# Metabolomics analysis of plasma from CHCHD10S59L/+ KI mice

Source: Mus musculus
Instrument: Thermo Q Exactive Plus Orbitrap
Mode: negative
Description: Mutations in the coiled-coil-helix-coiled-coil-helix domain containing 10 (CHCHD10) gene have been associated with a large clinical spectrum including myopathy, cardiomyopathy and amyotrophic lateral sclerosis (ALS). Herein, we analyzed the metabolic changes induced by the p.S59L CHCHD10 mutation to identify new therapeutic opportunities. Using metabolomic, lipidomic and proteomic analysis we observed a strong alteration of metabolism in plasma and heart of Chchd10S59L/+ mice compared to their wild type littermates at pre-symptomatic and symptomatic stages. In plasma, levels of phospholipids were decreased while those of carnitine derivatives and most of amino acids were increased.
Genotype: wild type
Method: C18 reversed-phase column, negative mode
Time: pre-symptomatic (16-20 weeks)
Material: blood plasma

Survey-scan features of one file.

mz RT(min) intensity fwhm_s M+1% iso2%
58.004 1.19 5.1e5 14 - -
87.031 1.19 4.7e5 5 - -
189.087 1.19 4.7e5 2 - -
88.987 1.20 7.6e5 8 - -
163.024 1.20 6.3e5 9 - -
110.975 1.20 6.2e5 4 - -
58.003 1.21 5.0e5 5 - -
285.074 1.21 7.7e5 8 - -
143.082 1.21 6.5e5 1 - -
186.045 1.21 5.8e5 5 - -
644.090 1.22 7.8e5 17 - -
291.478 1.22 6.5e5 2 - -
290.691 1.23 6.1e5 9 - -
105.018 1.23 4.9e5 6 - -
204.950 1.23 4.9e5 2 - -
60.595 1.23 4.3e5 5 - -
403.067 1.23 9.3e5 8 - -
71.012 1.23 7.3e5 5 - -
445.581 1.23 6.3e5 5 - -
86.023 1.24 6.0e5 2 - -
173.056 1.24 3.1e5 3 - -
96.968 1.25 9.3e5 9 - -
248.097 1.25 8.3e5 14 - -
188.949 1.25 8.0e5 4 - -
459.067 1.25 4.4e5 4 - -
72.992 1.26 4.9e5 3 - -
190.035 1.26 4.4e5 5 - -
114.054 1.26 4.5e5 3 - -
58.004 1.26 4.4e5 6 - -
291.477 1.27 4.8e5 6 - -
59.011 1.27 4.5e5 16 - -
646.087 1.27 3.6e5 2 - -
184.985 1.27 3.2e5 11 - -
78.958 1.27 2.9e5 2 - -
86.023 1.28 4.2e5 4 - -
143.082 1.28 4.7e5 7 - -
606.160 1.29 6.8e5 9 - -
173.056 1.29 2.8e5 2 - -
111.019 1.29 2.6e5 2 - -
135.029 1.30 6.0e5 3 - -
632.092 1.30 4.7e5 10 - -
207.051 1.31 5.6e5 765 - -
740.210 1.31 5.1e5 3 - -
117.018 1.31 4.3e5 2 - -
145.097 1.31 3.4e5 7 - -
72.992 1.31 2.8e5 7 - -
168.024 1.31 8.0e5 5 - -
100.945 1.31 6.0e5 6 - -
290.691 1.32 3.2e5 3 - -
203.067 1.32 4.1e5 5 - -
233.030 1.33 4.2e5 7 - -
260.042 1.33 3.3e5 3 - -
104.927 1.33 7.5e5 7 - -
219.015 1.33 6.3e5 2 - -
307.079 1.33 5.2e5 5 - -
266.946 1.34 4.5e5 6 - -
658.068 1.35 4.4e5 6 - -
183.015 1.35 2.6e5 5 - -
622.133 1.35 3.6e5 10 - -
608.092 1.36 3.9e5 5 - -
416.963 1.36 2.8e5 1 - -
143.034 1.36 2.7e5 12 - -
640.097 1.36 6.1e5 15 - -
85.028 1.37 4.8e5 2 - -
171.077 1.37 3.6e5 7 - -
145.050 1.37 3.2e5 4 - -
186.113 1.38 2.6e5 11 - -
315.042 1.38 9.3e5 9 - -
635.095 1.38 3.0e5 8 - -
646.089 1.39 5.4e5 9 - -
72.896 1.39 1.5e5 5 - -
393.013 1.39 6.5e5 6 - -
579.084 1.40 5.2e5 10 - -
649.084 1.40 5.1e5 5 - -
406.993 1.40 3.0e5 4 - -
58.302 1.40 3.0e5 7 - -
128.034 1.40 1.5e5 2 - -
628.094 1.40 2.3e5 3 - -
93.381 1.40 1.9e5 6 - -
177.040 1.41 2.0e5 17 - -
291.214 1.41 8.6e5 5 - -
416.963 1.41 3.1e5 2 - -
187.097 1.41 2.2e5 3 - -
373.009 1.42 4.0e5 12 - -
133.050 1.42 2.0e5 2 - -
690.001 1.42 9.2e5 11 29 36
627.092 1.42 8.2e5 17 - -
135.030 1.42 2.4e5 3 - -
505.093 1.42 2.1e5 5 - -
109.028 1.42 1.2e5 3 - -
305.099 1.43 2.6e5 5 - -
191.089 1.43 2.6e5 6 - -
674.042 1.43 3.0e5 11 - -
273.066 1.43 2.4e5 3 - -
639.150 1.43 7.8e5 5 31 -
483.111 1.43 5.1e5 6 - -
290.955 1.43 4.5e5 5 - -
226.976 1.43 2.2e5 3 - -
415.964 1.43 1.8e5 7 - -
691.059 1.44 6.3e5 5 37 -
190.950 1.44 2.3e5 4 - -
660.102 1.44 2.3e5 5 - -
341.002 1.44 3.3e5 7 - -
67.274 1.44 1.3e5 6 - -
184.954 1.45 7.3e5 8 - -
447.959 1.45 4.5e5 5 - -
145.061 1.45 2.3e5 2 - -
628.094 1.45 2.0e5 6 - -
538.084 1.45 1.9e5 3 - -
444.024 1.45 1.7e5 3 - -
141.018 1.45 1.4e5 6 - -
687.003 1.46 4.9e5 6 - -
157.061 1.46 3.9e5 16 - -
630.993 1.46 2.3e5 12 - -
343.827 1.46 1.6e5 5 - -
347.060 1.47 4.6e5 6 - -
391.058 1.47 3.6e5 2 - -
133.050 1.47 2.7e5 2 - -
416.963 1.47 2.2e5 4 - -
351.057 1.47 1.6e5 4 - -
411.033 1.47 3.0e5 7 - -
314.070 1.47 2.3e5 6 - -
714.009 1.47 2.0e5 11 - -
351.998 1.48 6.1e5 38 - -
113.023 1.48 3.8e5 12 - -
291.212 1.48 2.4e5 3 - -
417.964 1.48 1.6e5 4 - -
248.097 1.48 1.3e5 2 - -
329.040 1.49 8.3e5 12 - -
119.034 1.49 6.5e5 15 - -
137.891 1.49 2.1e5 3 - -
348.999 1.49 6.2e5 17 - -
117.918 1.49 3.4e5 12 - -
333.004 1.49 2.5e5 12 - -
173.056 1.49 2.2e5 16 - -
348.007 1.49 2.1e5 12 - -
157.900 1.49 1.7e5 6 - -
273.966 1.49 1.7e5 4 - -
350.997 1.49 1.3e5 5 - -
185.948 1.49 1.2e5 7 - -
443.921 1.50 6.6e5 14 19 -
175.072 1.50 5.4e5 13 - -
649.085 1.50 5.0e5 6 27 -
78.971 1.50 2.2e5 14 - -
132.899 1.50 1.8e5 14 - -
217.083 1.50 1.4e5 5 - -
401.954 1.50 1.4e5 6 - -
659.073 1.50 1.3e5 7 - -
647.086 1.50 6.9e5 13 - -
458.110 1.50 6.4e5 6 - -
113.925 1.50 6.2e5 15 - -
698.001 1.50 4.1e5 8 - -
393.008 1.50 2.1e5 2 - -
225.062 1.50 1.7e5 13 - -
344.161 1.50 1.5e5 3 - -
118.926 1.51 4.4e5 9 - -
135.894 1.51 4.3e5 10 - -
231.062 1.51 4.0e5 9 - -
203.067 1.51 3.9e5 16 - -
329.031 1.51 3.6e5 8 - -
393.013 1.51 3.4e5 2 - -
289.937 1.51 2.9e5 7 - -
230.030 1.51 1.5e5 5 - -
87.924 1.51 1.4e5 5 - -
216.070 1.51 3.7e5 11 - -
353.899 1.51 1.5e5 5 - -
100.925 1.51 1.5e5 14 - -
412.991 1.51 1.4e5 6 - -
441.963 1.52 2.2e5 12 - -
260.042 1.52 1.6e5 7 - -
358.994 1.52 1.4e5 2 - -
286.993 1.53 2.2e5 27 - -
190.035 1.53 1.9e5 6 - -
145.923 1.53 2.0e5 12 - -
148.043 1.53 1.9e5 5 - -
116.034 1.54 4.9e5 8 - -
231.015 1.54 3.4e5 9 - -
411.983 1.54 2.3e5 7 - -
133.013 1.54 1.4e5 11 - -
78.958 1.54 3.0e5 15 - -
699.998 1.54 2.7e5 5 - -
374.979 1.54 1.7e5 2 - -
328.972 1.54 1.3e5 8 - -
310.097 1.55 5.7e5 5 - -
168.013 1.55 1.3e5 7 - -
398.087 1.55 1.3e5 2 - -
220.065 1.55 1.8e5 6 - -
200.949 1.55 1.5e5 7 - -
357.997 1.56 3.2e5 7 - -
103.039 1.56 2.5e5 4 - -
261.851 1.56 1.6e5 5 - -
701.997 1.56 1.6e5 6 - -
699.002 1.56 1.6e5 6 - -
251.904 1.56 2.5e5 4 - -
214.929 1.56 2.3e5 5 - -
275.010 1.56 2.2e5 4 - -
244.940 1.56 2.2e5 8 - -
225.897 1.56 2.1e5 5 - -
265.944 1.56 1.2e5 6 - -
101.023 1.57 8.0e5 14 - -
